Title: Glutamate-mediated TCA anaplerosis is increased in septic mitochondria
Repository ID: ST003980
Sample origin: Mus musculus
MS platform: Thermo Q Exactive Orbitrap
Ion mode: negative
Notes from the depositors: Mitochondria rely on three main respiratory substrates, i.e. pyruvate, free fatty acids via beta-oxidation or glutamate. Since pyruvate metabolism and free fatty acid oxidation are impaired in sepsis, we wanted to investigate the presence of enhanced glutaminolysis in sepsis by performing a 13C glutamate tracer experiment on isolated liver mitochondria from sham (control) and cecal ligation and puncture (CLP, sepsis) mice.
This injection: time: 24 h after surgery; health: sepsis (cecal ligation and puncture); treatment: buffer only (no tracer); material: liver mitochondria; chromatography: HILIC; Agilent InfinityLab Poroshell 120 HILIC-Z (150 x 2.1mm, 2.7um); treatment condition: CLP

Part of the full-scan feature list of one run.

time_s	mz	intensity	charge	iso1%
516	223.000	1.5e6	-	-
516	176.937	1.0e6	-	-
516	260.977	9.6e5	-	-
516	276.942	3.8e5	-	-
516	260.964	3.2e5	-	-
516	194.968	2.6e5	-	-
516	396.116	1.4e6	1	15
516	254.960	6.1e5	-	-
516	204.052	2.7e5	-	-
516	343.996	2.0e5	-	-
517	298.933	6.5e5	-	-
517	238.911	5.6e5	-	-
517	494.094	4.0e5	-	-
517	357.105	4.0e5	-	-
518	336.888	1.3e6	-	-
518	198.919	2.6e6	-	-
518	280.169	2.3e6	1	13
518	314.906	2.0e6	-	-
518	220.083	1.4e6	1	8
518	292.925	1.1e6	-	-
518	158.926	1.0e6	-	-
518	412.884	9.4e5	-	-
518	426.044	7.6e5	1	14
518	434.866	7.3e5	-	-
518	532.843	6.7e5	-	-
518	421.067	4.3e5	1	17
518	296.164	3.8e5	-	-
518	630.820	3.5e5	-	-
518	510.861	3.1e5	-	-
518	80.964	3.0e5	-	-
518	554.825	2.9e5	-	-
518	276.938	2.4e5	-	-
518	750.777	2.1e5	-	-
518	621.997	2.0e5	-	-
519	342.061	1.2e6	1	15
519	376.138	1.2e6	1	15
519	439.088	1.1e6	1	12
519	388.088	9.9e5	1	16
519	259.023	5.8e5	1	7
519	174.947	5.3e5	-	-
519	502.039	4.9e5	-	-
519	524.021	3.9e5	1	19
519	201.018	3.8e5	-	-
519	652.801	3.2e5	-	-
519	318.878	3.1e5	-	-
519	260.893	2.2e5	-	-
519	292.916	2.1e5	-	-
519	280.922	1.8e5	-	-
519	456.848	3.5e5	-	-
519	476.083	2.2e5	-	-
520	122.907	4.0e6	-	-
520	78.958	2.0e5	-	-
520	576.807	1.9e5	-	-
520	337.079	1.9e5	-	-
520	220.885	4.4e5	-	-
520	209.067	3.9e5	-	-
520	421.077	2.8e5	-	-
521	140.918	1.8e6	-	-
521	207.052	1.8e6	1	7
521	119.035	7.3e5	-	-
521	96.972	2.5e5	-	-
521	238.982	2.3e5	-	-
521	260.877	2.1e5	-	-
522	261.030	1.9e5	-	-
522	80.965	2.5e5	-	-
523	305.024	3.1e5	-	-
523	379.137	2.4e5	-	-
523	309.144	2.0e5	-	-
523	430.054	4.2e5	-	-
523	173.057	3.9e5	-	-
523	212.024	2.7e5	-	-
524	185.044	1.2e6	-	-
524	114.056	9.8e5	1	6
524	251.066	3.9e5	-	-
524	164.958	2.9e5	-	-
524	229.070	2.6e5	-	-
524	113.025	2.2e5	-	-
525	152.996	3.2e6	1	3
525	127.002	2.3e6	1	3
525	229.084	5.6e5	1	13
525	202.988	3.1e5	-	-
525	171.028	2.7e5	-	-
525	209.005	2.1e5	-	-
525	124.992	3.1e6	1	2
525	378.106	3.8e5	1	19
525	321.233	2.0e5	-	-
526	146.046	4.5e5	-	-
526	156.926	2.7e5	-	-
526	134.895	1.6e6	-	-
526	242.079	6.3e5	1	9
526	132.947	4.1e5	-	-
526	192.959	2.5e5	-	-
527	197.809	2.8e6	-	-
527	199.806	1.3e6	-	-
527	119.035	1.1e6	-	-
527	72.943	9.3e5	-	-
527	70.946	7.8e5	-	-
527	233.079	6.7e5	1	8
527	272.156	4.6e5	1	15
527	200.099	4.6e5	-	-
